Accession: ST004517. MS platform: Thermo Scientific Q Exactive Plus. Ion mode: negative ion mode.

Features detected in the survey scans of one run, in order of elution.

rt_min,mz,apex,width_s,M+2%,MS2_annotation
11.17,331.2493,2.4e6,3,3,
11.18,112.9857,1.4e6,5,-,
11.21,487.2375,4.9e6,3,3,
11.26,357.0620,8.8e6,3,3,
11.29,420.2429,1.4e6,3,4,C20H38NO6S-
11.31,329.2336,1.6e7,7,2,
11.33,89.0245,1.3e6,12,-,
11.34,401.0879,2.7e7,3,4,
11.39,399.1485,4.3e6,4,3,C19H27O7S-
11.41,89.0245,1.4e6,5,-,
11.43,491.1198,2.3e7,3,5,
11.43,508.1099,1.3e6,3,5,
11.50,531.3004,2.5e6,3,4,C27H47O8S-
11.51,535.1464,2.1e6,2,7,
11.52,1107.5458,1.3e6,3,22,
11.54,498.2898,1.7e6,3,3,
11.54,420.2428,1.3e6,4,-,
11.54,469.2573,1.3e6,3,4,
11.57,469.2270,2.0e6,4,3,
11.57,579.1724,1.5e6,4,7,
11.63,623.1985,1.6e6,3,8,
11.64,453.2861,1.4e7,3,5,
11.64,407.2804,1.2e7,3,4,C24H39O5-
11.69,945.5069,1.7e7,3,17,
11.69,899.5150,1.3e6,3,17,
11.70,469.2574,1.8e6,3,4,
11.77,531.3000,1.8e6,3,4,
11.79,405.2646,2.1e7,3,4,C24H37O5-
11.82,451.2703,2.7e7,5,5,C25H39O7-
11.82,556.3315,3.8e6,3,5,
11.82,811.5603,1.9e6,5,17,
11.82,987.5561,1.6e6,3,18,C50H83O19-
11.82,941.5484,1.3e6,3,17,C49H81O17-
11.85,380.1903,2.0e6,3,4,C20H30NO4S-
11.87,556.3315,6.8e6,3,5,
11.89,408.2969,2.1e6,2,3,
11.90,452.3231,1.7e6,2,4,
11.93,855.5245,2.3e6,3,15,
11.93,783.4399,1.2e7,3,12,
11.93,422.2584,1.6e6,3,3,
